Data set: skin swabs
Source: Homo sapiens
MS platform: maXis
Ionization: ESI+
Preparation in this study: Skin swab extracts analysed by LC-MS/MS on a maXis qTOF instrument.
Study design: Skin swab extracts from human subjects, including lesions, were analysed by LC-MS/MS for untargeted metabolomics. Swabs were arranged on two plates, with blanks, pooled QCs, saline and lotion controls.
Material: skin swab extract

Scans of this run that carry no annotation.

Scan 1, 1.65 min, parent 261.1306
86.096	16
88.022	18
159.089	17
244.122	19
245.126	20
261.130	100

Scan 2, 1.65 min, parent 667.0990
209.096	7
224.917	6
250.896	7
274.924	5
291.932	7
351.962	6
374.837	5
374.965	11
393.964	11
557.847	6
622.025	100
623.026	20
624.039	6
640.526	10

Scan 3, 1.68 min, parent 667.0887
228.914	9
291.874	7
291.945	14
331.941	11
393.962	7
398.846	10
415.961	14
478.866	9
540.008	15
547.843	8
557.995	10
622.028	100
623.028	36
624.029	9

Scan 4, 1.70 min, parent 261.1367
86.093	100
130.049	41
214.042	39
217.123	50
232.022	45
236.961	49
244.077	32
244.119	35

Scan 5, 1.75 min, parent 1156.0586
231.175	28
235.057	100
235.092	9
236.059	20
276.076	11
371.022	10
392.896	9
878.634	10
943.985	29
944.979	19
948.998	9
966.305	9
1058.393	13
1100.753	10

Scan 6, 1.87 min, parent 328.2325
116.065	15
130.104	15
133.081	7
136.119	12
177.121	8
237.876	13
247.113	9
275.166	7
283.174	100
284.176	10
285.005	11
310.178	5

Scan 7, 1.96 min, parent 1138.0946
132.079	4
144.081	8
145.079	5
146.102	4
217.095	100
218.098	17
219.106	4
228.119	4
328.106	3
639.126	3
853.666	4
922.008	19
922.968	6
923.023	8

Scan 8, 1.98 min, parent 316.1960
88.046	14
95.050	12
114.088	12
133.119	16
157.083	20
175.096	39
176.093	15
212.032	14
218.110	12
263.148	100
264.150	15
279.140	11
314.124	21
316.195	32

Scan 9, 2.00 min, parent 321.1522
151.097	8
157.081	8
167.106	7
229.093	8
260.015	8
261.136	22
278.159	8
280.174	7
288.206	9
293.921	7
299.204	8
303.139	100
319.127	22
321.153	96

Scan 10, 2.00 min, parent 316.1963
175.096	51
176.100	39
228.115	25
231.002	18
260.089	20
263.149	100
264.157	26
279.143	27
281.160	16
297.152	23
298.158	18
312.014	24
314.169	15
316.200	36

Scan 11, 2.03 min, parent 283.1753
85.087	5
89.069	25
133.086	71
203.147	27
209.187	19
211.167	19
213.000	20
239.143	11
240.127	16
247.113	18
265.138	21
283.179	100

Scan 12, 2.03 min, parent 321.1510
110.068	5
118.083	5
188.075	5
229.096	24
230.095	6
261.132	4
291.102	4
303.138	38
304.146	5
308.744	3
319.135	26
321.150	100

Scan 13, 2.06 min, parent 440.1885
225.124	3
226.107	12
226.156	3
228.120	100
229.121	12
254.107	4
435.691	4
438.252	3

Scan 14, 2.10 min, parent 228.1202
85.102	12
111.043	9
121.027	34
137.095	7
159.971	7
165.093	13
174.993	7
195.067	7
213.074	20
228.120	100

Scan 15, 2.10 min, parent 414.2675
114.090	5
125.096	7
129.091	6
176.127	14
177.129	6
212.153	5
220.148	6
228.116	5
232.098	6
281.099	4
297.241	6
308.209	15
337.302	8
414.269	100

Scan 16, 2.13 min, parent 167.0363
84.986	2
105.034	29
113.965	9
117.095	13
123.047	22
125.063	8
131.109	9
149.018	10
149.114	39
149.150	14
153.169	2
167.034	100

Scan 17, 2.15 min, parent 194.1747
152.965	48
177.108	8
194.177	100

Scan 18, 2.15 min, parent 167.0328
105.033	26
120.081	9
123.041	19
125.991	9
131.111	12
149.024	17
149.124	33
150.063	2
162.004	8
167.033	100

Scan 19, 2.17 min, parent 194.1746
137.048	76
138.062	99
144.075	74
170.970	83
194.171	100

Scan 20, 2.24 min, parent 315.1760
102.090	100
149.130	38
203.133	57
227.174	68
252.148	37
253.112	48
258.129	48
263.149	45
270.173	54
271.132	38
297.148	40
298.121	50
300.162	38
315.177	38

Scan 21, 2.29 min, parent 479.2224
83.050	45
91.054	51
101.060	21
105.072	33
107.048	31
123.078	27
125.056	33
129.069	24
167.109	23
175.081	26
187.116	21
211.146	24
315.181	100
479.222	61

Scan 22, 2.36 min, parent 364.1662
171.115	10
197.044	9
281.135	9
305.155	43
306.160	7
311.999	11
347.071	10
359.008	6
364.166	100

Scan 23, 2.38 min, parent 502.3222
113.060	6
131.088	10
141.092	6
147.079	7
171.122	6
175.116	7
189.113	7
241.117	8
271.166	10
318.149	9
359.246	7
468.245	8
481.799	7
502.321	100

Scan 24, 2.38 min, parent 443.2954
160.096	18
204.126	18
248.148	21
259.062	5
264.182	6
292.174	10
336.191	9
370.241	7
380.227	11
380.272	5
398.102	5
398.236	100
399.248	27
440.226	5

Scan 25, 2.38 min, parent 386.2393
129.056	24
133.086	97
152.051	33
177.114	29
204.842	21
209.118	26
288.167	30
324.223	31
341.177	39
351.208	47
367.178	25
368.236	61
371.226	100
372.177	20

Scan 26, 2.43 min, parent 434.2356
87.054	5
207.139	6
228.120	16
229.121	13
263.145	3
308.106	4
341.182	4
349.180	4
374.161	7
389.143	3
411.966	4
432.214	7
432.268	5
434.235	100

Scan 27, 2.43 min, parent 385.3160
89.057	11
114.096	4
133.085	18
177.109	7
209.161	12
226.189	9
227.176	10
322.247	47
323.251	8
324.194	4
340.259	100
341.273	7
347.120	3
371.228	90

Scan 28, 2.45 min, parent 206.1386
125.986	13
146.947	7
166.958	6
183.082	5
188.129	14
206.136	100

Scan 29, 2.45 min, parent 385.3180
89.058	8
133.085	14
177.110	9
209.164	14
221.144	5
227.173	7
322.248	24
323.255	3
327.203	4
340.260	100
341.263	24
342.252	5
371.228	90

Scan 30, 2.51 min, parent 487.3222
160.097	20
204.121	25
205.128	6
248.147	19
292.171	29
293.182	6
336.203	10
380.233	5
414.265	15
415.287	5
424.250	12
442.265	100
443.264	31
472.279	7

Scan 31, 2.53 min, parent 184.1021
97.969	14
98.081	5
112.087	6
116.072	4
141.955	4
149.086	4
151.039	47
157.107	4
158.089	11
159.968	9
168.109	4
175.120	100
176.123	8
178.979	4

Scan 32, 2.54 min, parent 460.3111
133.083	6
134.088	2
175.103	3
177.110	8
221.134	2
248.150	2
256.110	2
336.225	2
343.216	2
415.253	23
416.244	4
416.276	2
442.270	4
460.312	100

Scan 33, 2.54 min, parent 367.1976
157.106	10
159.077	7
171.104	6
175.119	100
175.805	3
176.116	8
208.089	7
270.110	5
300.158	5
313.161	7
321.131	9
338.209	8
365.183	10
367.197	37

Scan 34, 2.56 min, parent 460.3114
89.094	1
133.086	4
134.088	1
147.064	2
177.111	3
252.110	1
292.177	2
327.200	2
327.223	2
415.254	40
416.254	6
417.269	2
442.265	6
460.311	100

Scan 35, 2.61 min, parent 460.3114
133.083	2
177.114	4
183.960	2
265.162	2
283.174	2
327.203	2
371.221	3
414.267	2
415.250	27
416.263	4
423.166	2
442.269	17
443.272	8
460.311	100

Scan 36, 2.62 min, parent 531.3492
160.098	8
204.118	9
248.150	40
249.148	6
292.174	17
293.179	9
336.201	25
380.229	7
458.294	12
468.281	5
486.291	100
487.294	22
516.312	6
517.307	6

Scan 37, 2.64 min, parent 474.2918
102.051	22
119.085	18
133.079	18
140.107	21
156.947	18
177.112	58
271.106	18
299.035	16
456.237	24
456.281	78
457.280	21
459.279	36
460.296	26
474.291	100

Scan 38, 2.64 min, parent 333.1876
129.056	7
150.059	8
179.048	5
209.764	2
258.024	8
269.175	5
293.031	6
307.978	4
331.171	3
333.187	100

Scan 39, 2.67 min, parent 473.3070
89.060	4
133.085	27
177.110	15
188.131	3
221.136	6
459.281	100

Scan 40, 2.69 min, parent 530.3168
160.092	6
204.123	9
206.123	4
248.149	17
249.150	8
292.175	18
293.179	6
336.197	11
380.225	11
381.239	4
424.250	13
486.291	11
502.329	13
530.318	100

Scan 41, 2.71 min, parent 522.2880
120.067	6
217.107	9
231.128	6
316.127	7
320.881	6
389.203	5
390.694	5
405.213	6
479.982	5
498.483	6
508.764	5
519.339	5
520.344	10
522.286	100

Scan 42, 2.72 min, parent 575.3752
204.123	15
234.131	3
248.147	14
292.176	20
336.200	19
380.229	9
382.229	4
424.256	8
502.323	9
530.315	100
531.322	27
532.323	7
560.329	9
575.373	6

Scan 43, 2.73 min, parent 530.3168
121.064	12
204.124	23
228.119	18
248.146	44
264.180	16
292.177	23
336.198	34
380.225	46
381.240	20
425.257	14
502.329	13
528.034	15
528.322	11
530.315	100

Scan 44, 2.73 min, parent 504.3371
103.037	45
177.111	20
179.121	23
185.163	18
190.978	21
194.139	20
204.125	19
205.094	23
263.085	21
371.105	18
458.291	17
459.269	44
486.294	56
504.338	100

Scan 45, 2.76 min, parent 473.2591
103.034	67
191.085	73
221.143	100
259.140	65
261.121	66
265.164	89
287.152	61
393.884	61
439.849	69
454.267	89
454.359	76
455.750	63
459.278	63
473.259	66

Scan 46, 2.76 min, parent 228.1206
133.055	19
137.062	19
171.093	21
173.140	7
186.952	11
188.979	11
209.065	3
211.095	15
228.118	100

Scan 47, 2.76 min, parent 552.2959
132.088	8
143.112	10
210.916	8
221.134	8
386.271	9
437.122	8
480.241	11
526.792	10
530.824	9
541.250	8
543.833	8
549.369	100
550.370	40
552.302	36

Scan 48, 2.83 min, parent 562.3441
87.044	7
91.050	7
147.112	6
177.109	7
277.056	6
279.146	8
332.164	6
394.890	8
465.246	7
506.193	6
517.281	8
517.310	6
544.330	10
562.341	100

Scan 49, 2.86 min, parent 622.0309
143.080	5
227.921	5
248.150	11
248.977	7
249.144	6
293.178	13
295.071	6
334.949	6
336.202	7
366.212	6
475.984	5
619.369	6
620.389	8
622.028	100

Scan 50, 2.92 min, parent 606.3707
87.044	18
117.090	20
133.087	24
177.107	25
306.187	18
347.061	18
586.324	20
588.347	32
589.370	20
591.306	21
591.355	100
592.358	55
604.349	35
606.364	75

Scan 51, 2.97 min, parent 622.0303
89.059	4
103.039	12
133.084	8
175.101	5
263.164	5
300.176	4
349.960	5
351.220	5
359.901	5
558.000	5
605.340	21
606.339	9
620.400	7
622.029	100

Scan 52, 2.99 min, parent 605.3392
104.037	22
133.082	45
179.037	23
191.089	28
193.120	32
235.127	21
245.130	20
342.185	21
371.243	29
470.245	19
539.327	23
562.706	20
591.363	40
605.333	100

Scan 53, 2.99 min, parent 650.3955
103.038	22
105.069	12
164.097	15
217.104	12
311.200	12
351.218	14
376.423	13
472.223	14
510.243	13
599.311	12
605.334	17
635.388	12
648.386	17
650.395	100

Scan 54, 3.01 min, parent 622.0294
87.044	5
103.043	5
186.114	5
208.964	5
265.945	5
276.179	5
331.956	7
364.232	6
413.974	6
602.361	5
605.340	8
612.827	5
620.396	5
622.032	100

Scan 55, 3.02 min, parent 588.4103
83.049	13
120.080	9
265.153	11
332.220	12
435.235	9
452.979	12
482.298	14
488.822	11
519.232	22
543.657	11
574.288	10
575.332	14
585.318	15
588.411	100

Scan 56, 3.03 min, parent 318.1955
80.056	15
89.058	47
107.068	13
114.092	9
118.084	16
133.086	100
134.854	12
151.096	15
175.097	10
177.108	35
179.111	9
222.143	10
243.150	15
285.167	9

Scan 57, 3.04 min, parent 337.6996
89.059	77
133.085	100
144.071	65
168.868	41
210.114	39
218.131	32
258.041	30
259.111	47
262.164	35
283.175	33
318.696	42
320.068	26
329.199	47
329.700	40

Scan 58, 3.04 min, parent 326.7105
89.056	37
103.067	21
131.076	27
133.084	100
134.093	25
147.097	9
167.062	27
202.126	19
225.163	8
255.170	5
263.129	18
267.934	8
283.051	14

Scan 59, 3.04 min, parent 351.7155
89.056	69
113.059	47
131.066	68
170.058	49
184.086	75
225.022	61
239.147	59
242.080	100
261.036	57
273.115	66
277.967	67
298.148	48
308.138	67
336.194	84

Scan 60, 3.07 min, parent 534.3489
133.082	58
147.099	36
222.882	44
225.038	34
247.981	36
281.046	51
340.149	40
421.045	38
484.232	34
487.319	76
488.313	35
517.322	81
532.274	72
532.367	100

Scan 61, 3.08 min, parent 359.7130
89.061	33
133.085	100
168.115	26
177.109	27
188.100	33
210.118	46
221.139	36
227.177	28
329.182	19
340.205	32
341.215	22
351.199	94
351.703	33
352.200	20

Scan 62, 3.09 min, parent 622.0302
103.039	4
129.061	4
246.917	5
290.931	7
351.956	6
368.946	4
439.289	4
449.928	5
455.986	5
540.005	12
605.388	4
615.799	5
618.885	4
622.030	100

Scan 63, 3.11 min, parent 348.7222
89.060	100
102.069	31
103.075	32
133.085	63
170.088	16
177.113	23
183.116	15
207.146	17
257.153	17
265.168	25
286.951	19
312.062	19
329.171	23
340.203	31

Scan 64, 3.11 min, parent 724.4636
205.126	31
252.166	35
310.129	34
425.267	35
455.026	26
463.867	39
493.094	27
515.150	35
519.115	35
560.045	39
572.317	44
599.308	32
647.341	47
724.457	100

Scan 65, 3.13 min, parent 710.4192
113.057	11
121.084	10
147.065	10
251.151	9
338.219	11
399.746	10
420.006	9
479.050	9
487.541	12
663.388	10
690.362	12
693.387	18
696.418	12
710.416	100

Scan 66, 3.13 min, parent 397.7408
119.067	46
134.090	55
143.070	58
161.075	42
188.101	54
211.098	51
212.099	43
212.135	64
248.156	62
293.164	49
329.130	49
380.228	100
381.224	41
391.253	44

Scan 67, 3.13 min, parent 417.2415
114.092	27
125.094	24
161.066	32
208.104	31
212.136	29
228.124	100
248.140	28
312.178	29
331.018	32
392.196	35
392.696	42
397.303	25
408.724	46
409.233	27

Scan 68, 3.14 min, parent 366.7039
83.053	7
103.037	5
134.043	7
173.094	4
237.145	7
239.102	6
261.152	5
271.043	8
272.150	5
275.165	6
301.069	10
348.207	6
365.075	6
365.123	100

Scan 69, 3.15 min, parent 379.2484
89.058	63
133.083	100
166.093	22
177.115	47
221.137	22
266.165	29
320.185	22
340.209	22
362.218	98
362.727	59
363.311	27
370.734	39
371.251	24
373.211	64

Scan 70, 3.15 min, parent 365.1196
89.064	19
115.063	13
147.064	15
179.064	12
199.175	12
202.116	28
243.155	14
266.072	14
283.174	20
308.147	12
321.114	10
349.200	10
351.844	18
365.118	100

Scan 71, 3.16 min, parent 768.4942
133.090	23
154.092	28
278.198	25
281.090	18
287.047	18
299.036	16
312.157	21
483.088	18
568.180	24
664.860	17
679.309	18
723.438	17
724.434	16
768.490	100

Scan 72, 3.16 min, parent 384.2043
89.060	42
121.089	35
133.086	100
134.089	41
177.116	55
207.060	41
221.137	79
228.167	36
251.070	35
280.157	32
339.228	32
354.729	45
371.251	35
373.206	48

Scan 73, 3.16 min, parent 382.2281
89.056	41
131.073	21
133.084	77
160.098	24
177.111	100
188.109	25
217.098	27
228.110	28
257.119	21
265.132	25
277.126	22
320.160	21
373.214	85
373.714	41

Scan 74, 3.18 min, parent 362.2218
89.056	25
133.090	37
135.116	23
155.103	33
164.921	18
227.103	18
234.198	18
248.197	28
251.196	35
308.216	22
325.165	31
326.235	100
360.233	30
362.221	23

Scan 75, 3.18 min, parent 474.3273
89.062	31
129.095	31
131.068	22
137.061	28
147.101	28
175.112	21
179.074	29
218.168	25
427.279	21
457.298	97
459.312	24
462.662	24
472.298	27
474.326	100

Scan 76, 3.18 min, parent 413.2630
89.076	22
133.086	100
175.107	22
177.110	21
228.115	35
264.168	22
296.674	39
316.198	25
336.808	26
350.188	26
352.719	28
356.183	21
404.223	26
405.264	23

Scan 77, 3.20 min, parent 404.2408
89.060	100
133.084	65
144.074	19
166.087	18
177.114	61
188.103	45
196.080	18
210.114	32
221.138	21
255.128	17
322.030	15
350.213	31
384.125	15
395.222	29

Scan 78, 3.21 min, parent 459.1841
154.096	12
169.113	10
218.032	10
231.104	12
235.156	12
267.138	10
269.181	12
312.173	9
332.677	12
350.222	9
399.160	9
399.203	12
452.163	11
459.186	100

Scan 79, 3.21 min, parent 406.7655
133.087	13
134.092	12
177.114	8
227.094	6
253.127	6
286.158	5
309.855	5
318.676	7
332.180	10
334.232	5
357.704	6
387.102	5
405.076	6
405.248	100

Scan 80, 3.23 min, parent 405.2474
89.059	19
121.033	5
133.084	49
149.028	5
177.109	35
193.049	100
194.052	18
199.128	8
237.076	6
353.208	5
359.214	5
387.166	21
403.709	7
405.244	70

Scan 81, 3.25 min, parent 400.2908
103.036	15
147.102	23
161.135	19
163.107	17
191.089	26
229.086	15
249.175	20
259.139	16
323.172	16
370.717	14
383.260	100
384.267	32
398.279	19
398.743	22

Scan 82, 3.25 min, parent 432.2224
133.085	25
139.052	17
171.117	18
196.967	22
228.121	100
230.117	17
262.130	22
295.174	22
344.192	18
384.238	17
385.261	23
402.199	17
429.741	27
432.218	46

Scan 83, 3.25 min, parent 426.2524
89.058	80
133.086	100
175.096	13
176.969	14
177.112	31
188.106	26
196.142	11
221.141	13
232.134	13
254.142	21
383.269	14
406.756	16
417.236	18
417.738	14

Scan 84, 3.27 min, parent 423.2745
89.057	51
131.088	48
133.087	56
177.109	100
221.145	61
232.135	61
243.159	58
265.165	50
355.112	66
367.188	54
384.236	78
406.242	88
417.236	98
423.275	58

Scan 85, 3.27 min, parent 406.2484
89.058	74
103.036	15
133.085	100
134.090	27
177.110	18
189.082	18
193.052	25
221.152	16
244.154	17
265.170	16
328.106	15
369.148	18
388.170	17
406.249	67

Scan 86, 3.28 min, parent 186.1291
75.030	32
83.022	32
97.103	28
135.076	6
145.114	40
145.955	23
163.115	100
163.932	19
164.114	28
167.107	42
179.990	20
181.125	31
181.902	7
181.946	6

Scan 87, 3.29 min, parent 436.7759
89.059	26
133.085	100
177.113	32
199.120	11
210.112	7
221.140	15
232.135	7
265.163	9
327.193	6
333.163	6
353.213	7
422.274	7
435.193	7
436.780	14

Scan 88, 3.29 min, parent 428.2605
89.058	91
117.090	8
124.079	10
131.070	11
133.086	85
135.098	8
147.101	10
155.099	23
177.112	100
199.126	8
221.138	20
265.160	10
266.161	9
353.220	8

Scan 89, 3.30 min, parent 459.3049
133.085	100
177.112	33
219.116	22
232.135	27
239.159	23
329.173	33
353.206	25
394.276	25
397.245	29
421.022	25
441.735	30
442.997	27
448.786	34
451.294	28

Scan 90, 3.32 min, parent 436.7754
89.059	36
133.088	37
163.080	22
165.103	27
175.105	25
177.111	100
220.120	23
221.132	33
233.072	45
244.161	32
265.163	29
279.160	23
283.176	56
428.761	27

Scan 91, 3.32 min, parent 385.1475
205.088	8
205.123	14
205.141	20
259.832	7
267.104	9
271.202	6
300.128	8
311.106	7
324.105	9
337.063	8
383.040	10
383.105	10
383.171	10
385.145	100
